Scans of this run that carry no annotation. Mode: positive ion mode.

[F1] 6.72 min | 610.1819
{"mz": [149.0457,167.0530,221.0816,239.0944,240.0968,266.9990,268.0024,282.2758,285.0077,299.0614,310.3135,355.0679,356.0703,400.9816],
 "abundance": [241,247,334,439,181,290,141,165,370,667,242,999,261,218]}

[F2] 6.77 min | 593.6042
{"mz": [152.1452,163.1552,250.1975,298.0799,309.3243,310.3120,311.3156,312.3162,327.3346,328.3329],
 "abundance": [42,47,42,46,182,999,298,56,268,99]}

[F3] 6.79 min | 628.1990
{"mz": [223.0637,224.0634,225.0438,266.9991,281.0515,285.0098,299.0615,341.0167,355.0695,356.0697,357.0684,359.0277,371.1006,429.0857],
 "abundance": [444,91,221,186,161,350,386,120,999,326,184,180,211,115]}

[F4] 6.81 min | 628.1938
{"mz": [223.0636,225.0428,266.9998,281.0513,285.0093,286.0107,299.0618,300.0636,341.0181,355.0698,356.0704,357.0686,359.0272,371.1005],
 "abundance": [497,280,229,254,358,114,417,100,122,999,329,175,204,162]}

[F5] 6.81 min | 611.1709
{"mz": [147.0633,221.0812,223.0627,225.0423,239.0971,266.9964,281.0508,285.0090,299.0638,341.0250,355.0714,356.0695,357.0652,371.1014],
 "abundance": [110,150,254,151,117,114,161,353,245,135,999,519,178,164]}

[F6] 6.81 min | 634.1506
{"mz": [223.0629,224.0664,225.0592,226.0426,227.0368,268.9955,285.0090,287.0093,301.0624,356.0686,357.0695,358.0666,374.0996,634.1492],
 "abundance": [479,239,338,326,220,235,242,376,314,409,808,724,214,999]}

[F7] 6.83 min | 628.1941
{"mz": [223.0621,224.0641,225.0441,266.9999,281.0493,285.0116,299.0607,300.0612,341.0169,355.0699,356.0711,357.0659,359.0291,371.1010],
 "abundance": [451,109,352,248,178,400,422,102,116,999,400,155,216,141]}

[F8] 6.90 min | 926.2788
{"mz": [223.0646,285.0148,299.0602,341.0193,355.0706,356.0712,357.0687,358.0700,359.0258,371.1016,372.1017,429.0849,430.0897,445.1211],
 "abundance": [180,131,260,138,999,241,240,121,123,445,129,300,246,152]}

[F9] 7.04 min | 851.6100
{"mz": [130.1085,135.0046,162.0525,194.0250,200.9532,226.9452,299.1263,301.1178,412.8495,503.0947,551.5040,552.4960,554.5301,644.0204],
 "abundance": [69,77,102,71,70,90,73,185,73,70,999,370,77,93]}

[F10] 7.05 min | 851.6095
{"mz": [176.0624,216.9197,218.9180,253.2484,267.2762,283.1076,284.1050,301.1122,551.4995,552.4254,552.5094,553.5279,644.0194,851.6199],
 "abundance": [68,127,69,60,59,82,76,93,999,65,211,70,61,154]}

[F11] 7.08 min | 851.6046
{"mz": [141.0563,176.0674,191.0813,200.9539,216.9239,240.8604,301.1147,389.8132,551.4323,551.5026,552.5116,553.5001,644.0281,851.6132],
 "abundance": [67,234,76,73,74,68,75,57,73,999,341,142,60,330]}

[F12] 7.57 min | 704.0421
{"mz": [359.1309,421.9708,446.8615,457.9946,562.9206,602.0314,644.0122,645.0173],
 "abundance": [52,46,56,58,49,84,999,234]}

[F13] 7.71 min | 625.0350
{"mz": [331.9538,393.9717,413.9765,415.9726,455.9867,475.9952,477.9906,540.0063,541.0092,558.0167,622.0284,623.0309],
 "abundance": [23,36,26,25,27,28,45,151,29,37,999,314]}

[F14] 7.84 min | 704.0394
{"mz": [150.0509,170.9577,248.9646,306.0218,421.2589,477.8405,522.0352,602.0277,611.4801,622.0177,643.9384,644.0103,645.0168,685.9778],
 "abundance": [44,44,40,40,47,39,40,45,41,51,59,999,108,41]}

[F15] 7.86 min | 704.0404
{"mz": [208.8775,209.0853,235.1123,344.9760,399.9805,402.9698,438.7154,602.0299,610.7408,622.0195,644.0108,645.0170],
 "abundance": [48,53,45,60,48,44,42,42,47,76,999,160]}

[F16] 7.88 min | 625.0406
{"mz": [393.9707,475.9961,477.9899,540.0071,541.0089,558.0187,622.0300,623.0319],
 "abundance": [30,40,45,126,37,39,999,343]}

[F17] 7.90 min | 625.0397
{"mz": [393.9724,413.9770,455.9855,475.9945,477.9902,540.0074,541.0089,558.0156,622.0292,623.0317],
 "abundance": [32,22,20,25,46,126,28,37,999,320]}

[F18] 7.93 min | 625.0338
{"mz": [393.9705,413.9757,455.9899,475.9962,477.9915,540.0070,541.0118,558.0168,622.0291,623.0323],
 "abundance": [29,28,24,26,48,130,31,46,999,313]}

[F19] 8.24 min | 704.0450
{"mz": [384.0145,413.1983,490.9180,521.9563,601.5253,602.0157,623.0193,644.0090,645.0107,685.9780],
 "abundance": [39,45,38,41,47,77,43,999,270,53]}

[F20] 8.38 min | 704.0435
{"mz": [172.8765,175.0254,267.9346,289.9434,311.3208,493.2300,582.0199,589.9068,602.0153,644.0082,645.0227,646.0043,687.9948],
 "abundance": [42,35,44,37,37,42,55,43,45,999,208,42,45]}

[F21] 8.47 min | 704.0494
{"mz": [292.9342,320.9432,327.8975,380.8185,448.7599,487.0066,536.8543,537.9993,602.0434,643.9511,644.0091,645.0026,685.9691],
 "abundance": [48,43,60,43,69,47,44,45,44,72,999,318,60]}

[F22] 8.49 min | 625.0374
{"mz": [393.9711,413.9744,415.9742,455.9875,475.9933,477.9886,540.0056,541.0081,558.0190,622.0287,623.0322],
 "abundance": [33,20,20,21,30,51,123,31,38,999,308]}

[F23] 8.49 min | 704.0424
{"mz": [178.0067,284.9915,378.7361,410.2299,413.9644,509.9485,552.8423,602.0207,643.9393,644.0105,645.0046],
 "abundance": [39,36,32,31,30,32,35,68,44,999,179]}

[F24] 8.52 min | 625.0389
{"mz": [393.9711,415.9738,455.9882,475.9944,477.9899,540.0056,541.0107,558.0150,622.0286,623.0327],
 "abundance": [27,21,22,29,46,129,38,48,999,318]}

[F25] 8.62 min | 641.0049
{"mz": [176.0691,215.9682,244.9555,396.9558,398.8434,451.0717,498.9784,520.9620,602.0278],
 "abundance": [353,392,454,337,310,345,372,329,999]}

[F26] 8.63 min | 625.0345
{"mz": [393.9711,455.9869,475.9939,477.9897,540.0070,541.0065,558.0184,622.0290,623.0325],
 "abundance": [37,26,35,46,126,32,42,999,320]}

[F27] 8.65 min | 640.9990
{"mz": [166.0059,172.0081,206.9695,358.9443,440.7474,455.9920,461.2780,602.0233],
 "abundance": [289,352,331,295,334,355,292,999]}

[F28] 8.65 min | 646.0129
{"mz": [300.0101,301.0689,317.0495,322.9319,340.8586,401.0167,417.1273,546.8181,643.9295,644.0071,644.1000],
 "abundance": [48,48,63,54,47,58,53,52,77,999,58]}

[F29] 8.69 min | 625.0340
{"mz": [393.9710,413.9770,415.9720,455.9861,475.9954,477.9892,540.0067,541.0060,558.0155,622.0286,623.0319],
 "abundance": [29,20,21,31,29,50,110,29,46,999,300]}

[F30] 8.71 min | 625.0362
{"mz": [331.9536,393.9675,415.9724,455.9881,475.9946,477.9908,540.0064,541.0092,558.0165,622.0289,623.0319],
 "abundance": [20,32,21,24,26,51,135,27,38,999,318]}

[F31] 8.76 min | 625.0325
{"mz": [393.9718,413.9753,455.9883,475.9941,477.9894,540.0074,541.0081,558.0181,622.0294,623.0325],
 "abundance": [28,24,27,30,44,120,25,40,999,342]}

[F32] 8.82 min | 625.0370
{"mz": [393.9723,415.9728,455.9889,475.9918,477.9898,540.0065,541.0094,558.0197,622.0291,623.0320],
 "abundance": [27,20,29,29,49,122,32,46,999,334]}

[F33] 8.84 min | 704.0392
{"mz": [316.9195,350.9208,498.2673,520.0018,602.0193,644.0079,645.0165,685.9528,686.0176],
 "abundance": [43,41,42,43,158,999,363,40,58]}

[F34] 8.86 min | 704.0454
{"mz": [249.0558,272.8832,273.0077,374.7714,376.0240,377.0070,487.2443,582.0148,602.0301,644.0101,645.0182,646.0238,697.9658],
 "abundance": [58,118,57,55,54,56,53,112,152,999,130,83,52]}

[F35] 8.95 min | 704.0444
{"mz": [342.0994,360.8134,441.9164,455.1812,506.0008,527.9539,530.7850,602.0225,644.0123,645.0087,667.0690,685.9805],
 "abundance": [50,36,37,45,36,37,40,102,999,98,46,39]}

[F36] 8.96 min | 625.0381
{"mz": [393.9707,413.9779,455.9868,475.9929,477.9887,540.0078,541.0110,558.0182,622.0287,623.0323],
 "abundance": [29,21,24,33,49,116,26,36,999,323]}

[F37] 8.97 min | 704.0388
{"mz": [310.0050,451.9895,495.9728,525.8516,602.0241,622.0135,644.0119,645.0256,646.0184,672.7111,685.9693,687.0081],
 "abundance": [53,58,53,50,148,67,999,75,53,64,103,60]}

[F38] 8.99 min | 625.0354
{"mz": [393.9708,413.9780,455.9875,475.9946,477.9895,540.0067,541.0071,558.0170,622.0295,623.0316],
 "abundance": [35,23,31,21,52,112,38,47,999,338]}

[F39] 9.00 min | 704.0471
{"mz": [82.9454,86.0982,315.1552,398.7708,400.8545,411.8639,602.0262,644.0096,645.0126,679.9634,685.9797],
 "abundance": [46,42,37,38,31,43,89,999,126,35,34]}

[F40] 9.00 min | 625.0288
{"mz": [393.9712,413.9763,455.9858,475.9966,477.9896,540.0068,541.0114,558.0175,622.0289,623.0310],
 "abundance": [35,20,26,30,54,133,27,39,999,319]}

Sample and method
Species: Staphylococcus aureus
Acquired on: impact
Time: 2.0 h
Medium: CA-MHB
Strain: LAC
Method: positive polarity, MS2
Study: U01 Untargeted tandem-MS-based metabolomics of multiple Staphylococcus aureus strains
